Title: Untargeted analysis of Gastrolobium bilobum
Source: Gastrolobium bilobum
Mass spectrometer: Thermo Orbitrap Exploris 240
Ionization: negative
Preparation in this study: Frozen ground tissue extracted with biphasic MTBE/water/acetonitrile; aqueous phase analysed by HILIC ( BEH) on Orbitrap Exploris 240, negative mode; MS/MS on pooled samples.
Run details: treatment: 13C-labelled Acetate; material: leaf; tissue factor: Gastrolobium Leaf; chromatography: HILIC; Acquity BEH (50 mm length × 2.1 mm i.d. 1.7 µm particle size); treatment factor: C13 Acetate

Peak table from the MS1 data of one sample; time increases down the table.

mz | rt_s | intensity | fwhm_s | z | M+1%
144.943 | 9 | 5.8e4 | 4 | - | -
535.135 | 9 | 5.1e4 | 1 | - | -
129.976 | 9 | 5.6e5 | 1 | - | -
545.299 | 9 | 1.8e5 | 1 | 1 | 33
172.958 | 9 | 1.5e5 | 1 | - | -
602.368 | 9 | 1.3e5 | 1 | - | -
461.116 | 9 | 1.3e5 | 1 | 1 | 49
385.873 | 9 | 9.0e4 | 1 | - | -
553.289 | 9 | 8.6e4 | 1 | - | -
367.907 | 9 | 7.4e4 | 1 | - | -
491.374 | 9 | 6.6e4 | 1 | - | -
191.932 | 9 | 5.9e4 | 1 | - | -
281.950 | 9 | 5.5e4 | 2 | - | -
145.950 | 9 | 5.2e4 | 1 | - | -
487.379 | 10 | 6.3e5 | 1 | 1 | 33
194.906 | 10 | 6.3e5 | 2 | - | -
250.145 | 10 | 4.9e5 | 1 | 1 | 20
220.147 | 10 | 4.2e5 | 1 | 1 | 16
339.233 | 10 | 2.0e5 | 1 | - | -
273.891 | 10 | 1.9e5 | 1 | - | -
171.947 | 10 | 1.9e5 | 1 | - | -
489.396 | 10 | 1.8e5 | 1 | 1 | 39
195.906 | 10 | 1.1e5 | 2 | - | -
599.381 | 10 | 7.4e4 | 1 | - | -
306.110 | 10 | 7.2e4 | 1 | - | -
145.051 | 10 | 6.7e4 | 1 | - | -
241.049 | 10 | 6.5e4 | 1 | - | -
157.931 | 10 | 5.7e4 | 3 | - | -
353.215 | 10 | 5.5e4 | 1 | - | -
145.924 | 10 | 3.1e5 | 3 | - | -
118.993 | 10 | 2.0e5 | 5 | - | -
316.018 | 10 | 1.5e5 | 1 | - | -
191.056 | 10 | 1.2e5 | 2 | - | -
93.021 | 10 | 1.1e5 | 1 | - | -
146.922 | 10 | 8.4e4 | 2 | - | -
521.356 | 10 | 8.1e4 | 1 | - | -
231.916 | 10 | 6.5e4 | 1 | - | -
236.953 | 10 | 5.7e4 | 3 | - | -
363.200 | 10 | 5.3e4 | 1 | - | -
305.016 | 10 | 5.1e4 | 1 | - | -
583.386 | 10 | 6.2e5 | 1 | 1 | 30
489.278 | 10 | 5.7e5 | 1 | 1 | 26
603.377 | 10 | 5.5e5 | 1 | 1 | 34
299.919 | 10 | 4.4e5 | 1 | 1 | 15
101.934 | 10 | 3.0e5 | 3 | - | -
495.369 | 10 | 2.2e5 | 1 | 1 | 33
117.019 | 10 | 2.2e5 | 3 | - | -
277.908 | 10 | 1.7e5 | 1 | - | -
148.054 | 10 | 1.3e5 | 1 | - | -
540.271 | 10 | 1.0e5 | 1 | - | -
165.019 | 10 | 1.0e5 | 2 | - | -
219.950 | 10 | 9.8e4 | 1 | - | -
148.050 | 10 | 8.0e4 | 1 | - | -
417.272 | 10 | 6.2e4 | 1 | - | -
145.931 | 10 | 5.9e4 | 3 | - | -
264.161 | 10 | 5.6e4 | 1 | - | -
547.315 | 10 | 5.2e4 | 1 | - | -
290.140 | 10 | 5.2e4 | 1 | - | -
195.139 | 10 | 3.1e5 | 1 | - | -
412.192 | 10 | 3.0e5 | 1 | - | -
346.177 | 10 | 1.7e5 | 1 | - | -
291.200 | 10 | 1.5e5 | 2 | - | -
564.344 | 10 | 1.4e5 | 1 | - | -
399.323 | 10 | 1.3e5 | 1 | - | -
384.164 | 10 | 1.3e5 | 1 | - | -
556.458 | 10 | 1.2e5 | 1 | - | -
338.161 | 10 | 1.1e5 | 1 | - | -
63.044 | 10 | 1.0e5 | 1 | - | -
432.333 | 10 | 9.7e4 | 1 | - | -
395.190 | 10 | 8.4e4 | 1 | - | -
360.135 | 10 | 8.1e4 | 1 | - | -
511.328 | 10 | 7.3e4 | 1 | 1 | 44
173.046 | 10 | 6.8e4 | 3 | - | -
87.009 | 10 | 6.5e4 | 4 | - | -
369.209 | 10 | 5.6e4 | 1 | - | -
459.247 | 10 | 5.5e4 | 1 | - | -
439.289 | 10 | 5.3e4 | 1 | - | -
103.004 | 10 | 5.2e4 | 2 | - | -
311.169 | 10 | 5.9e5 | 1 | 1 | 18
325.184 | 10 | 4.5e5 | 1 | 1 | 22
128.960 | 10 | 3.7e5 | 2 | - | -
80.975 | 10 | 3.1e5 | 1 | - | -
580.339 | 10 | 3.1e5 | 1 | 1 | 37
297.153 | 10 | 2.9e5 | 1 | 1 | 19
395.244 | 10 | 2.5e5 | 1 | - | -
383.191 | 10 | 2.3e5 | 1 | 1 | 21
596.334 | 10 | 2.0e5 | 1 | 1 | 31
379.195 | 10 | 1.9e5 | 1 | - | -
189.932 | 10 | 1.9e5 | 3 | - | -
530.085 | 10 | 1.8e5 | 1 | - | -
346.120 | 10 | 1.7e5 | 1 | - | -
277.184 | 10 | 1.6e5 | 1 | - | -
528.088 | 10 | 1.6e5 | 1 | - | -
60.780 | 10 | 1.5e5 | 1 | - | -
265.148 | 10 | 1.5e5 | 1 | - | -
82.972 | 10 | 1.4e5 | 1 | - | -
372.304 | 10 | 1.3e5 | 1 | - | -
98.939 | 10 | 1.3e5 | 4 | - | -
211.134 | 10 | 1.3e5 | 1 | - | -
339.200 | 10 | 1.3e5 | 1 | - | -
80.917 | 10 | 1.3e5 | 1 | - | -
393.197 | 10 | 1.1e5 | 1 | - | -
353.201 | 10 | 1.1e5 | 1 | - | -
477.254 | 10 | 9.6e4 | 1 | - | -
305.216 | 10 | 9.6e4 | 1 | - | -
340.167 | 10 | 9.4e4 | 1 | - | -
117.929 | 10 | 9.2e4 | 2 | - | -
78.919 | 10 | 8.8e4 | 1 | - | -
328.076 | 10 | 8.8e4 | 1 | - | -
62.985 | 10 | 8.0e4 | 2 | - | -
102.932 | 10 | 7.6e4 | 3 | - | -
191.020 | 10 | 7.1e4 | 4 | - | -
437.256 | 10 | 6.8e4 | 1 | - | -
177.096 | 10 | 6.7e4 | 2 | - | -
263.165 | 10 | 6.2e4 | 2 | - | -
98.907 | 10 | 5.9e4 | 1 | - | -
145.942 | 10 | 5.7e4 | 3 | - | -
270.208 | 10 | 5.1e4 | 1 | - | -
536.987 | 10 | 5.5e5 | 1 | 1 | 24
410.291 | 10 | 3.9e5 | 1 | 1 | 22
403.307 | 10 | 2.6e5 | 1 | - | -
297.244 | 10 | 2.5e5 | 1 | - | -
534.989 | 10 | 2.3e5 | 1 | 1 | 25
355.158 | 10 | 1.6e5 | 1 | - | -
440.223 | 10 | 1.6e5 | 1 | - | -
63.993 | 10 | 1.5e5 | 2 | - | -
503.066 | 10 | 1.5e5 | 1 | - | -
261.098 | 10 | 1.4e5 | 1 | - | -
216.088 | 10 | 1.4e5 | 2 | - | -
194.082 | 10 | 1.3e5 | 1 | - | -
291.135 | 10 | 1.3e5 | 1 | - | -
501.069 | 10 | 1.0e5 | 1 | - | -
294.135 | 10 | 1.0e5 | 1 | - | -
303.160 | 10 | 8.8e4 | 1 | - | -
341.233 | 10 | 7.7e4 | 2 | - | -
319.230 | 10 | 6.1e4 | 2 | - | -
301.145 | 10 | 5.9e4 | 1 | - | -
317.212 | 10 | 5.8e4 | 2 | - | -
251.096 | 10 | 5.1e4 | 1 | - | -
443.313 | 11 | 4.4e5 | 1 | 1 | 27
355.176 | 11 | 3.4e5 | 1 | 1 | 18
457.264 | 11 | 2.1e5 | 1 | 1 | 43
685.261 | 11 | 2.0e5 | 1 | - | -
277.145 | 11 | 1.9e5 | 1 | - | -
393.278 | 11 | 1.8e5 | 1 | - | -
285.909 | 11 | 1.7e5 | 3 | - | -
271.082 | 11 | 1.7e5 | 1 | - | -
537.293 | 11 | 1.5e5 | 1 | 1 | 31
400.262 | 11 | 1.5e5 | 1 | - | -
683.263 | 11 | 1.4e5 | 1 | 1 | 44
562.008 | 11 | 1.3e5 | 1 | - | -
386.283 | 11 | 1.2e5 | 1 | - | -
396.312 | 11 | 1.2e5 | 1 | - | -
380.281 | 11 | 1.1e5 | 1 | - | -
540.983 | 11 | 9.9e4 | 1 | - | -
377.198 | 11 | 7.6e4 | 1 | - | -
419.203 | 11 | 7.2e4 | 1 | - | -
227.059 | 11 | 7.2e4 | 1 | - | -
353.270 | 11 | 6.1e4 | 1 | - | -
434.305 | 11 | 5.9e4 | 1 | - | -
398.328 | 11 | 4.6e5 | 1 | - | -
397.307 | 11 | 4.5e5 | 1 | 1 | 28
433.284 | 11 | 2.7e5 | 1 | 1 | 17
211.098 | 11 | 2.6e5 | 1 | - | -
395.291 | 11 | 2.5e5 | 1 | 1 | 30
298.120 | 11 | 2.1e5 | 1 | - | -
564.006 | 11 | 1.9e5 | 1 | 1 | 27
181.014 | 11 | 1.7e5 | 1 | - | -
280.155 | 11 | 1.1e5 | 1 | - | -
280.119 | 11 | 1.1e5 | 1 | - | -
171.066 | 11 | 1.0e5 | 2 | - | -
158.975 | 11 | 9.5e4 | 2 | - | -
422.286 | 11 | 9.3e4 | 1 | - | -
359.171 | 11 | 8.9e4 | 1 | - | -
366.302 | 11 | 8.0e4 | 1 | - | -
267.124 | 11 | 7.1e4 | 3 | - | -
118.924 | 11 | 6.8e4 | 5 | - | -
458.288 | 11 | 6.7e4 | 1 | - | -
397.206 | 11 | 6.6e4 | 1 | - | -
361.116 | 11 | 6.5e4 | 1 | - | -
187.098 | 11 | 6.2e4 | 3 | - | -
441.298 | 11 | 5.9e4 | 1 | - | -
168.030 | 11 | 5.3e4 | 1 | - | -
415.318 | 11 | 5.4e5 | 1 | - | -
460.303 | 11 | 3.9e5 | 1 | 1 | 20
427.282 | 11 | 3.7e5 | 1 | 1 | 29
420.289 | 11 | 2.7e5 | 2 | - | -
325.166 | 11 | 2.6e5 | 1 | 1 | 18
323.223 | 11 | 2.1e5 | 1 | 1 | 18
152.035 | 11 | 1.6e5 | 1 | - | -
307.192 | 11 | 1.4e5 | 1 | - | -
376.263 | 11 | 1.3e5 | 1 | - | -
353.161 | 11 | 1.3e5 | 1 | - | -
259.955 | 11 | 1.2e5 | 1 | - | -
364.286 | 11 | 1.2e5 | 1 | - | -
270.034 | 11 | 1.1e5 | 1 | - | -
439.307 | 11 | 1.1e5 | 1 | - | -
446.222 | 11 | 9.6e4 | 1 | - | -
239.903 | 11 | 9.0e4 | 2 | - | -
317.176 | 11 | 8.9e4 | 1 | - | -
